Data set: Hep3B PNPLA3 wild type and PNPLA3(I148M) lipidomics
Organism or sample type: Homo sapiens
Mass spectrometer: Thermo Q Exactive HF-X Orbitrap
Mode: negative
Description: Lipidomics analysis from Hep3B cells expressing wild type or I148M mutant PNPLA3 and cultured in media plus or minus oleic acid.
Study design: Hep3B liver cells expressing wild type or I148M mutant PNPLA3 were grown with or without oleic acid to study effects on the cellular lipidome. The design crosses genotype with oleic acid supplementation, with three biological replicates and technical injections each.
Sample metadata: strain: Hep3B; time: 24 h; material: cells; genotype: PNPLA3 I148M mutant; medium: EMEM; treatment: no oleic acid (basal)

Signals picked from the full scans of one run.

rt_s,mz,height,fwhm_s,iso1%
714,709.552,3.5e6,7,42
714,856.598,1.3e6,18,-
717,816.577,8.8e6,23,49
717,855.595,4.4e6,18,-
717,775.550,1.9e6,13,-
717,801.566,1.3e6,12,-
718,740.524,1.5e7,10,46
718,875.566,4.1e5,16,58
720,764.524,3.8e7,9,49
720,702.508,5.5e6,10,43
720,832.511,1.1e6,9,45
721,887.566,1.1e7,6,52
722,911.566,1.9e6,6,53
723,766.538,2.2e7,10,47
725,866.593,6.9e5,22,49
725,728.524,1.0e7,10,44
725,722.514,1.4e6,9,47
725,840.576,1.0e6,16,54
730,778.539,4.3e6,9,48
730,820.511,5.1e5,7,45
731,582.510,3.4e7,7,39
731,650.498,1.6e7,8,40
731,752.524,1.3e7,7,48
731,536.505,2.8e6,7,38
731,572.481,1.4e6,8,43
731,599.500,9.5e5,8,36
731,861.550,5.9e5,6,79
732,748.529,2.4e6,8,48
735,899.566,9.0e5,6,55
736,812.545,1.2e7,11,49
736,836.544,2.4e6,10,54
736,774.529,1.5e6,14,49
736,901.580,5.1e5,10,44
737,813.597,1.5e6,30,60
737,793.629,7.2e5,22,-
740,248.960,2.6e6,15,5
744,754.540,1.3e6,9,46
746,904.607,1.6e6,7,59
746,842.593,1.6e6,17,69
746,838.597,4.3e5,11,56
747,775.598,1.3e7,7,48
747,878.592,6.9e6,6,55
747,676.513,1.1e6,6,39
747,715.574,6.7e5,5,47
748,880.606,5.9e6,7,48
748,913.581,2.7e6,6,57
748,608.526,1.7e6,7,53
749,846.548,2.6e6,8,50
749,793.557,2.1e6,18,-
750,740.524,4.4e6,8,50
750,1512.120,1.7e6,6,85
751,778.561,1.3e8,8,47
751,718.540,3.0e6,8,48
751,778.163,4.3e5,8,-
751,784.928,4.0e5,6,-
751,772.271,4.0e5,6,-
752,778.961,4.5e5,9,52
753,1538.136,4.8e6,9,93
753,906.621,1.1e6,10,46
753,887.565,6.1e6,6,53
753,816.553,4.2e6,8,57
753,746.560,8.0e5,14,41
753,804.182,4.7e5,8,-
753,804.437,4.5e5,10,-
754,767.543,2.9e6,17,-
754,804.690,7.5e5,16,-
754,804.970,4.6e5,13,-
755,214.417,5.7e5,10,-
755,201.143,5.3e5,16,-
755,821.568,4.2e5,17,-
756,1564.152,9.7e6,11,98
756,745.555,2.8e6,29,-
756,804.135,6.6e5,13,102
756,805.998,6.5e5,9,-
756,201.149,5.0e5,16,-
757,804.576,2.9e8,16,49
757,872.563,5.2e6,18,48
757,797.970,1.1e6,8,-
757,875.567,9.0e5,7,44
757,811.265,9.0e5,10,-
757,798.960,5.3e5,14,-
757,805.160,4.9e5,16,158
757,812.281,4.6e5,19,-
757,797.925,4.2e5,16,-
758,790.540,4.8e7,7,51
758,1550.116,1.8e6,8,113
758,858.527,7.3e5,6,41
758,794.550,7.1e5,15,-
758,1632.138,4.4e5,14,102
759,1590.167,3.7e6,13,87
759,834.602,5.2e5,19,-
759,1576.133,4.9e5,10,84
759,214.418,5.0e5,15,-
759,804.715,4.5e5,17,-
760,934.535,6.7e5,19,46
761,690.508,2.8e6,8,47
761,754.541,8.6e5,18,-
761,772.597,8.4e5,6,42
761,874.571,8.0e5,19,-
761,830.500,5.0e5,21,47
